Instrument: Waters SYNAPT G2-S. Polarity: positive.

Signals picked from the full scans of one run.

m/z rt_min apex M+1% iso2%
553.3677 0.57 3.9e4 33 16
518.4133 0.57 2.0e3 - -
665.2639 0.57 8.7e2 - -
538.0114 0.57 6.5e2 - -
537.7312 0.57 6.3e2 - -
386.1813 0.57 5.9e2 - -
576.3984 0.57 4.3e2 - -
465.3706 0.57 3.6e2 - -
551.4086 0.59 9.4e2 - -
537.8974 0.59 6.1e2 - -
548.3828 0.59 6.0e2 - -
548.5049 0.59 5.5e2 - -
526.2742 0.59 5.2e2 - -
537.9672 0.59 4.9e2 - -
437.2340 0.59 4.5e2 - -
538.2649 0.59 4.0e2 - -
548.3979 0.59 4.0e2 - -
538.4704 0.60 7.1e2 - -
560.4701 0.60 6.5e2 - -
522.4253 0.60 4.5e2 - -
547.8067 0.60 4.2e2 - -
613.3401 0.60 3.6e2 - -
537.6913 0.60 3.3e2 - -
569.3650 0.62 1.8e3 44 -
557.3661 0.62 4.7e2 - -
750.4059 0.62 4.2e2 - -
565.4256 0.64 8.3e2 36 -
526.2540 0.64 6.7e2 - -
738.2707 0.64 4.8e2 - -
119.0866 0.64 4.2e2 - -
547.5406 0.64 4.1e2 - -
209.9813 0.64 3.1e2 - -
290.8655 0.64 2.2e2 - -
538.3319 0.67 5.8e2 - -
213.1459 0.67 4.6e2 - -
548.3168 0.67 3.8e2 - -
547.9035 0.69 5.5e2 - -
549.1544 0.69 3.6e2 - -
547.4082 0.69 3.4e2 - -
391.2829 0.69 2.8e2 - -
294.8755 0.71 3.7e2 - -
550.6277 0.71 3.3e2 - -
548.0208 0.72 3.7e2 - -
540.2891 0.72 3.0e2 - -
273.1664 0.72 2.9e2 - -
538.7982 0.72 2.8e2 - -
547.8249 0.72 2.7e2 - -
538.1411 0.72 2.6e2 - -
245.1362 0.72 2.3e2 - -
526.2432 0.74 3.9e2 - -
547.7495 0.74 3.4e2 - -
147.0311 0.74 3.3e2 - -
701.4013 0.74 3.1e2 - -
315.1566 0.76 2.8e2 - -
191.1430 0.78 3.2e2 - -
98.9845 0.78 2.8e2 - -
189.0013 0.78 2.8e2 - -
390.1219 0.78 2.7e2 - -
421.1920 0.83 2.8e2 - -
130.9814 0.83 2.2e2 - -
159.0084 0.85 2.3e2 - -
548.2764 0.86 4.6e2 - -
119.0894 0.86 3.4e2 - -
